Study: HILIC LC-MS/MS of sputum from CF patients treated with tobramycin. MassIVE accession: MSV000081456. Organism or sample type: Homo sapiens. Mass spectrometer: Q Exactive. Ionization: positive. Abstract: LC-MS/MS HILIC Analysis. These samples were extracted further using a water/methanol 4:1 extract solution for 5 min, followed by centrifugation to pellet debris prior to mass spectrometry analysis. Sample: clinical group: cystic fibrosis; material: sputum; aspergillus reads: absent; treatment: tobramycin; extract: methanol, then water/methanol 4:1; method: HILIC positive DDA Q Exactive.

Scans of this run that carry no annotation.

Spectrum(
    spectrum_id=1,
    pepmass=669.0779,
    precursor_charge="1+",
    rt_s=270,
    mz_values=np.array([90.9769, 158.9642, 176.0658, 177.0690, 226.9512, 312.0409, 329.1425, 330.1463, 397.1300, 398.1327]),
    intensity_values=np.array([208, 411, 10000, 752, 685, 486, 1753, 208, 3806, 439])
)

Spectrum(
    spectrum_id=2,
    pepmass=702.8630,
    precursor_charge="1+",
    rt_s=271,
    mz_values=np.array([90.9766, 158.9642, 176.0659, 226.9516, 227.9556, 294.9387, 362.9261, 430.9122]),
    intensity_values=np.array([3438, 5225, 823, 10000, 417, 487, 1941, 412])
)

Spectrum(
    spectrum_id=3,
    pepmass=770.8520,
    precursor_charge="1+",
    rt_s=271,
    mz_values=np.array([90.9766, 158.9641, 176.0656, 226.9516, 227.9554, 294.9384, 362.9259, 430.9138]),
    intensity_values=np.array([3228, 4646, 1392, 10000, 366, 524, 2338, 1199])
)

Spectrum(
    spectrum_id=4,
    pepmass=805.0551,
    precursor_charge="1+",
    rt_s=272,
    mz_values=np.array([90.9766, 158.9645, 176.0659, 177.0695, 226.9518, 248.0263, 312.0408, 329.1425, 397.1299, 397.1781, 398.1319]),
    intensity_values=np.array([685, 651, 10000, 1104, 1134, 201, 1451, 1343, 4768, 264, 868])
)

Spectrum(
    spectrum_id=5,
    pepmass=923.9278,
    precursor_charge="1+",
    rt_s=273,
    mz_values=np.array([90.9766, 176.0658, 177.0694, 226.9519, 244.0537, 312.0400, 312.0756, 313.0431, 380.0265, 448.0141, 516.0020, 517.0070]),
    intensity_values=np.array([278, 10000, 672, 992, 268, 6636, 336, 311, 348, 1117, 1103, 265])
)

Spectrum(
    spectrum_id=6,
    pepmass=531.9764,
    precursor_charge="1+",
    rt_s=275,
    mz_values=np.array([106.9504, 122.9243, 124.9228, 176.0659, 192.0396, 193.0430, 242.9248, 260.8983, 312.0396, 328.0134, 397.1299]),
    intensity_values=np.array([555, 710, 1345, 5981, 10000, 746, 516, 660, 724, 1871, 296])
)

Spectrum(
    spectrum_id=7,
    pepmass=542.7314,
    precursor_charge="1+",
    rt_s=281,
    mz_values=np.array([122.9245, 206.8858, 290.8469]),
    intensity_values=np.array([10000, 6523, 1753])
)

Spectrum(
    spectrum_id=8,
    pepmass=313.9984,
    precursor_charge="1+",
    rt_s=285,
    mz_values=np.array([162.0504, 176.0666, 178.0240, 179.0276]),
    intensity_values=np.array([1188, 214, 10000, 1024])
)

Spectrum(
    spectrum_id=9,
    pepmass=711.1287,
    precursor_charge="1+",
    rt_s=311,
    mz_values=np.array([97.0284, 114.9250, 136.0617, 268.1041, 462.1022, 463.1052, 551.4576, 594.3348]),
    intensity_values=np.array([7847, 349, 10000, 774, 7832, 2208, 467, 490])
)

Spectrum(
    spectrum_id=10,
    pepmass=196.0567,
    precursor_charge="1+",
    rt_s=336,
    mz_values=np.array([86.0088, 104.0193, 114.0035, 122.0298, 128.0191, 132.0142, 133.0152, 140.0709, 150.0248, 151.0256, 155.0302, 156.0316]),
    intensity_values=np.array([487, 1338, 1409, 578, 381, 10000, 1510, 526, 2390, 409, 794, 215])
)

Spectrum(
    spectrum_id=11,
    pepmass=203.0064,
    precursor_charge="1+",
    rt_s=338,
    mz_values=np.array([84.0444, 100.0244, 100.0756, 116.0706, 117.0742, 126.0548, 126.0909, 138.0544, 156.9123, 156.9745, 157.9744, 174.9857, 175.9863, 179.9911, 180.9917, 185.0928, 185.1284, 187.0969, 198.0026, 199.0022, 203.0056]),
    intensity_values=np.array([321, 821, 4309, 10000, 337, 363, 276, 360, 242, 2571, 275, 2344, 376, 9619, 1443, 304, 270, 226, 4536, 306, 398])
)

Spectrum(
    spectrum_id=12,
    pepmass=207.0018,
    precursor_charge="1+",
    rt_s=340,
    mz_values=np.array([84.9594, 103.0542, 120.0808, 121.0841, 149.0596, 156.9749, 166.0525, 166.0863, 167.0900, 174.9852, 179.9910, 183.9858, 184.9698, 201.9967, 202.9807, 202.9969]),
    intensity_values=np.array([316, 297, 10000, 1187, 1205, 2693, 1332, 3142, 346, 1653, 667, 4988, 2101, 2761, 3271, 592])
)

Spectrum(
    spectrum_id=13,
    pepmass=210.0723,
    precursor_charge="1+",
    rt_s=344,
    mz_values=np.array([118.0349, 119.0358, 128.0191, 136.0456, 146.0298, 147.0314, 164.0405, 165.0418, 169.0457]),
    intensity_values=np.array([1320, 210, 1414, 582, 10000, 1726, 2467, 429, 898])
)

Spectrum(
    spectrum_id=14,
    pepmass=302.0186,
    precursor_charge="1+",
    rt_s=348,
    mz_values=np.array([90.9478, 99.0917, 99.9480, 111.0914, 112.0995, 116.9507, 132.9460, 162.0083, 171.0222, 172.0297, 174.0095, 212.0239, 217.0277, 229.9986, 230.0349, 237.9421, 238.9373, 255.9524, 256.9480, 258.0305, 268.0995, 302.0191]),
    intensity_values=np.array([496, 543, 606, 305, 10000, 627, 409, 364, 398, 726, 397, 495, 2407, 630, 555, 748, 466, 1307, 1896, 449, 412, 2338])
)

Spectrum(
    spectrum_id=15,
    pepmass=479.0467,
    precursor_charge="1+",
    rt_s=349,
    mz_values=np.array([112.0994, 114.9358, 167.7946, 172.0292, 174.0096, 217.0276, 229.9988, 261.9608, 302.0187, 303.0239, 346.0099, 347.0163, 441.4138]),
    intensity_values=np.array([4263, 719, 602, 799, 541, 765, 734, 493, 10000, 2432, 9131, 3284, 525])
)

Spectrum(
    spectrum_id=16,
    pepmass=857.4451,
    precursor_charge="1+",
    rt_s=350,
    mz_values=np.array([86.0703, 91.0636, 183.1492, 184.8047, 185.0931, 249.1239, 274.1387, 277.1180, 371.1922, 372.1963, 400.1068, 455.9318, 523.0154, 696.1953, 714.1169, 813.9628]),
    intensity_values=np.array([374, 434, 989, 418, 675, 963, 2988, 742, 10000, 1891, 548, 419, 507, 560, 516, 554])
)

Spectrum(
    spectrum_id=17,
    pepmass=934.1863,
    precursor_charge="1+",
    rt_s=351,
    mz_values=np.array([97.0284, 112.0505, 142.1098, 152.0568, 193.0504, 208.0708, 248.0759, 313.9372]),
    intensity_values=np.array([10000, 9478, 371, 4912, 505, 363, 439, 371])
)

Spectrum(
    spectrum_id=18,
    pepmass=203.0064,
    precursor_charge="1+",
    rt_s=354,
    mz_values=np.array([84.0446, 85.0285, 126.0550, 128.1113, 130.0499, 138.0548, 144.0648, 144.1020, 145.0497, 156.9746, 170.0442, 174.9853, 175.9864, 179.9906, 180.9918, 198.0019, 199.0017, 203.0058]),
    intensity_values=np.array([353, 10000, 385, 244, 405, 381, 261, 227, 1824, 2079, 311, 1919, 298, 6577, 1132, 2969, 292, 282])
)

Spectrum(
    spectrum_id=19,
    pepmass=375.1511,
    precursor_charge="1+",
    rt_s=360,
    mz_values=np.array([83.0492, 86.0601, 91.9286, 141.0655, 159.0759, 189.0869, 190.0901, 237.8598]),
    intensity_values=np.array([356, 2861, 492, 386, 400, 10000, 1013, 260])
)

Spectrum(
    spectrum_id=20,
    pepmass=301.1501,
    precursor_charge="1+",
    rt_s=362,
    mz_values=np.array([91.9280, 112.0997, 127.0864, 128.0902, 130.0497, 155.0813, 236.9412, 237.9417, 244.1298, 254.9516, 255.9531, 259.9562, 269.7763, 277.9674, 301.1516]),
    intensity_values=np.array([661, 2708, 3901, 626, 527, 3726, 5869, 533, 1069, 10000, 1611, 586, 516, 898, 1920])
)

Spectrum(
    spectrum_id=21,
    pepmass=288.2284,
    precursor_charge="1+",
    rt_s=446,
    mz_values=np.array([84.0809, 112.5491, 157.7370, 170.3359, 176.5886, 205.6581, 229.1547, 288.2276]),
    intensity_values=np.array([8179, 342, 358, 385, 392, 442, 4001, 10000])
)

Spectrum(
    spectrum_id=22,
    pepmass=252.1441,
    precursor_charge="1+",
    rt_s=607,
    mz_values=np.array([78.0805, 104.1070, 132.1013, 136.0619, 252.1435]),
    intensity_values=np.array([513, 10000, 1294, 5327, 8408])
)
